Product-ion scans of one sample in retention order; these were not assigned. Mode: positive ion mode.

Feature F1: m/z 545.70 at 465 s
290.3023: 14
317.1994: 7
393.2686: 6
426.7294: 31
428.1928: 10
428.8607: 58
477.0079: 7
484.9166: 11
486.4566: 21
487.1738: 19
488.1268: 7
489.2631: 6
501.2211: 42
502.2941: 14
509.0861: 22
513.2203: 7
516.3164: 8
517.2579: 10
518.4668: 14
527.2395: 100
528.3859: 37
530.2150: 13

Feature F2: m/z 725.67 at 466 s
486.4447: 4
604.3595: 9
606.6387: 65
607.5210: 4
608.6459: 100
609.4897: 5
644.2617: 4
664.2990: 16
665.4523: 6
666.4557: 20
667.3127: 9
668.3735: 4
678.8148: 7
681.3798: 5
686.3692: 4
688.5197: 27
689.4433: 6
692.2183: 4
693.4534: 7
706.4584: 20
707.3284: 10
708.1927: 5

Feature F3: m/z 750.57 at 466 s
465.1499: 22
561.4596: 29
629.5888: 100
630.6703: 25
631.6008: 31
633.1166: 57
633.9554: 67
634.6302: 49
651.5510: 20
676.0312: 26
689.2822: 55
690.8063: 56
691.7162: 88
692.4895: 47
693.2495: 21
703.8181: 21
711.5498: 20
713.1403: 81
714.3167: 67
722.7023: 24
731.3694: 98
732.4724: 45

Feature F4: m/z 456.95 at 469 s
290.2797: 19
308.0091: 13
330.4089: 11
339.0533: 36
340.9983: 75
358.2145: 12
375.1943: 17
395.9779: 30
396.8273: 38
398.2308: 25
399.0957: 86
400.1892: 21
412.4296: 13
418.3417: 11
421.4586: 12
424.2577: 12
426.2554: 24
427.0625: 11
428.2045: 19
438.1874: 100
439.2919: 38
442.1687: 15

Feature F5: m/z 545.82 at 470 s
311.1077: 5
426.9199: 6
428.9867: 29
430.9673: 5
477.0532: 8
485.0392: 8
486.2498: 10
487.0719: 17
488.1204: 15
489.0876: 5
499.3312: 7
501.2384: 29
502.2923: 5
509.2002: 17
510.4118: 8
513.1837: 5
516.4968: 5
517.3344: 5
518.8312: 8
527.3036: 100
528.2927: 40
530.2711: 6

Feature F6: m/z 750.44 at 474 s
493.2718: 26
549.3291: 12
629.4819: 100
630.9117: 30
632.0827: 19
633.0089: 54
633.8354: 54
634.7036: 41
682.4772: 17
689.3608: 14
690.6685: 36
691.4420: 62
692.5065: 38
705.3257: 31
706.6743: 25
712.6007: 23
713.3657: 38
714.3468: 21
717.5215: 19
721.1488: 35
731.2939: 52
732.4622: 24

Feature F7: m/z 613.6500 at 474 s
431.2870: 9
432.2838: 29
433.4255: 3
449.2416: 19
450.3199: 63
451.2879: 7
494.9992: 5
496.7440: 6
544.6793: 1
554.7618: 3
555.5350: 1
563.3194: 63
564.4801: 6
576.7654: 2
577.4264: 1
581.3159: 100
582.3656: 12
594.4275: 2
595.4478: 2

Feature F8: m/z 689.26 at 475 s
516.2936: 17
560.4006: 59
562.2218: 27
570.2026: 47
570.9573: 86
572.1593: 50
572.8160: 72
620.6738: 24
628.1744: 56
629.0529: 45
630.1484: 56
631.0911: 100
642.6622: 15
643.6433: 16
645.2625: 19
650.3099: 32
651.2296: 20
652.4907: 99
653.4726: 25
657.9372: 17
670.4230: 65
671.3842: 26

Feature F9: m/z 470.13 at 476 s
329.2612: 18
351.7300: 16
353.1192: 21
353.9802: 14
387.2444: 15
389.2736: 16
409.1701: 18
411.4123: 30
412.2356: 27
413.1603: 22
420.3795: 31
423.1875: 12
425.3242: 19
431.2294: 74
432.3883: 16
433.2906: 44
434.1994: 33
437.1835: 46
438.2922: 93
441.3950: 15
451.2354: 100
452.3698: 89

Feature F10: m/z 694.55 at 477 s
505.3153: 17
513.1703: 18
520.3250: 13
535.5542: 19
576.2919: 100
577.8283: 36
578.8805: 44
608.6342: 14
625.8395: 14
633.4391: 95
634.2427: 54
635.2177: 64
636.2004: 50
636.8408: 22
649.4366: 19
650.3218: 15
651.5168: 18
657.1893: 63
658.2366: 100
674.9006: 13
675.7054: 27
676.4441: 35

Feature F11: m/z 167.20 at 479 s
70.9178: 7
95.0102: 13
98.0603: 20
107.0379: 7
108.9188: 4
110.9810: 7
120.9302: 59
123.1443: 21
123.9575: 9
131.0430: 37
131.8514: 9
133.0929: 6
135.0738: 27
136.9699: 4
138.0829: 22
138.9866: 100
140.0462: 38
142.1068: 8
147.0747: 20
149.9680: 26
156.1101: 42
165.1332: 13

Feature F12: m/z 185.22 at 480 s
86.0961: 1
101.0205: 1
105.0410: 3
117.0806: 3
121.0288: 1
128.9725: 3
130.0607: 2
138.9771: 2
141.0877: 1
143.0603: 2
147.0375: 2
153.0277: 1
155.0773: 13
157.0171: 24
158.0349: 100
164.0880: 10
165.9601: 2
167.1650: 6
170.0263: 2
172.9083: 8
176.0841: 10
181.8736: 1

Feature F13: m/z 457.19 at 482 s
309.1925: 22
329.1471: 7
339.1021: 58
341.1922: 100
359.3097: 14
376.3221: 23
396.4290: 13
397.0597: 30
399.0337: 53
400.1819: 9
411.3634: 8
414.6973: 10
416.7005: 10
418.7625: 9
420.6559: 52
421.3329: 13
426.4118: 8
428.7690: 8
429.6614: 9
438.2961: 48
439.2658: 42
442.2327: 16

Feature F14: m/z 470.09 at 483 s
290.0692: 27
329.3088: 16
351.8647: 25
353.7683: 22
387.1815: 28
389.2562: 32
390.3907: 18
410.3520: 14
411.2413: 34
412.2087: 27
419.3406: 28
420.3173: 35
431.1885: 82
432.2791: 15
433.3268: 71
434.2424: 47
437.1680: 30
438.2828: 100
439.2548: 47
451.3496: 62
452.3028: 56
453.3680: 19

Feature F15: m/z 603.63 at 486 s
309.3438: 13
312.1537: 15
327.2776: 13
333.2402: 66
381.1853: 21
437.4554: 13
484.6654: 30
485.7256: 13
486.7504: 100
489.3054: 13
534.9320: 14
542.7015: 18
543.7119: 12
544.6172: 26
545.2283: 46
546.1055: 78
547.3533: 36
559.3842: 18
565.2561: 17
567.2430: 35
584.8325: 19
585.5089: 23

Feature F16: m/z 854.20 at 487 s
398.4464: 26
579.2573: 18
605.2136: 24
620.9293: 20
707.5447: 61
708.3759: 18
733.1060: 26
734.1503: 17
735.0443: 43
735.9140: 38
737.0406: 100
738.1018: 46
752.1057: 20
762.6193: 17
795.1786: 55
810.4060: 26
815.2954: 16
817.3658: 85
821.4091: 19
827.8323: 18
832.7292: 17
835.4839: 66

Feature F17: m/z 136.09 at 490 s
58.0331: 2
67.9684: 1
79.0865: 4
80.9657: 2
94.0998: 19
117.9022: 12
118.9897: 100
120.9819: 17
129.1507: 8

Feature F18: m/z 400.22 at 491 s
244.1911: 2
271.1634: 6
281.8226: 4
283.8519: 3
287.2007: 2
297.2011: 6
299.1985: 5
301.2797: 3
319.3656: 4
325.1010: 4
341.2155: 11
342.1881: 8
343.2863: 4
351.3376: 4
362.1903: 95
363.2200: 100
364.1912: 12
369.2373: 8
371.2133: 4
381.3281: 6
382.2408: 6
384.9307: 3

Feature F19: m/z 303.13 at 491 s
207.1413: 13
219.2392: 14
228.1230: 22
229.1321: 28
231.0630: 24
233.1994: 31
241.2231: 19
242.9572: 25
244.9826: 100
247.2260: 54
257.0765: 22
259.1651: 31
261.2395: 18
265.1329: 13
267.2977: 14
271.0965: 16
275.2153: 23
283.0807: 23
284.3517: 27
285.1178: 54
299.2863: 22
300.3514: 13

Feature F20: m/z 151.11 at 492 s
54.8973: 7
58.9816: 5
81.0326: 2
82.9400: 30
93.0363: 2
94.0355: 2
94.9795: 24
105.0351: 7
107.0712: 20
109.1020: 18
114.9839: 11
119.0326: 6
123.0069: 52
133.0100: 100
135.0329: 23
136.0234: 1

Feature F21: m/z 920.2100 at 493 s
510.3995: 11
637.5474: 100
638.5146: 19
639.5043: 80
640.4490: 13
646.8119: 8
685.2269: 10
800.8868: 12
802.0957: 10
803.1394: 28
803.9456: 14
831.6731: 14
859.4805: 9
861.5072: 10
874.6118: 8
875.5828: 8
883.2340: 17
884.1710: 10
885.3975: 8
889.7208: 9
901.2299: 9
901.9413: 7

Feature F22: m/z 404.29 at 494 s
285.7385: 25
289.0284: 81
293.1639: 100
294.2112: 95
304.3095: 22
318.9902: 25
335.2673: 54
336.3220: 39
344.1683: 34
345.1099: 38
346.0864: 94
347.0667: 94
357.3757: 42
359.3087: 29
365.2859: 55
367.3625: 41
368.1706: 50
369.0891: 23
371.2627: 40
375.0492: 31
385.2083: 74
388.3268: 23

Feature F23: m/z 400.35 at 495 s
271.1781: 3
281.8366: 3
283.8799: 4
284.9775: 3
325.0513: 2
340.1324: 3
340.9955: 3
342.1138: 12
343.1027: 9
351.2965: 3
355.3015: 5
357.9174: 2
362.2207: 100
363.2518: 19
364.4373: 22
369.3114: 3
371.3097: 2
372.7332: 4
381.4395: 3
382.3040: 5
383.1552: 4
385.2594: 4

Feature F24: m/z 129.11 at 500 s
72.8982: 5
77.0771: 12
82.9558: 43
85.0573: 16
85.9926: 16
91.1207: 4
101.1389: 100
111.0250: 38

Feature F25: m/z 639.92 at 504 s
293.2191: 17
513.2527: 20
521.0434: 42
522.7345: 30
523.5837: 37
553.5186: 18
554.4861: 20
556.9594: 18
579.3076: 84
580.5240: 41
581.1422: 100
582.1329: 55
595.2834: 45
601.2749: 71
602.6638: 45
603.3335: 81
604.2960: 29
608.4506: 21
609.7228: 19
610.7843: 29
621.3739: 35
622.3318: 33

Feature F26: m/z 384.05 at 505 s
210.1235: 11
211.1833: 11
268.0923: 11
295.1880: 30
301.2402: 18
309.1970: 7
311.1949: 26
323.1680: 23
325.2119: 100
326.1060: 18
327.1857: 8
328.3855: 6
335.3063: 41
337.2555: 8
347.2452: 46
348.0110: 11
351.1230: 8
355.4193: 7
356.1934: 13
365.2003: 33
366.1261: 12
367.0815: 7

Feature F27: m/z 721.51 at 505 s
437.0547: 6
463.3663: 7
464.3888: 12
486.7470: 7
510.3306: 6
544.3376: 27
546.5370: 7
601.7175: 13
602.5785: 49
604.5203: 100
605.3434: 6
622.3967: 13
660.1400: 24
661.1414: 11
662.2946: 55
663.2780: 16
671.4613: 9
684.3488: 14
685.2468: 9
689.3591: 8
702.4756: 21
703.4613: 7

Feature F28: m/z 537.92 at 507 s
287.2007: 26
289.3263: 19
418.8294: 41
421.0003: 65
424.9035: 17
468.4435: 19
469.2815: 54
477.3069: 35
479.0316: 100
480.1569: 70
481.2282: 17
490.9791: 17
493.3808: 35
499.3879: 21
501.1211: 67
502.3163: 25
505.2205: 27
507.3627: 54
509.2103: 26
519.2852: 69
520.2557: 38
523.2761: 26

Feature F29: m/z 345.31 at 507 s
221.0690: 2
227.1858: 1
249.1581: 1
252.0146: 1
253.0955: 20
254.1465: 3
270.7957: 7
277.1168: 1
285.1115: 2
288.0128: 100
289.0128: 30
290.1397: 2
299.0943: 1
305.7863: 11
306.8501: 4
307.8823: 1
309.0739: 34
310.2206: 6
313.0930: 7
316.9863: 1
327.0430: 26
328.2129: 5

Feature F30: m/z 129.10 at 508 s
69.9162: 9
70.9850: 13
76.9354: 3
83.0673: 26
84.9572: 16
86.9447: 50
91.0025: 11
100.9986: 65
110.8730: 100
112.0604: 37

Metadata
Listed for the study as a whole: Pseudoalteromonas sp OT59, Penicillium citrinum
MS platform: LTQ FT
Data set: Interaction between Pseudoalteromonas sp OT59 and Penicillium citrinum
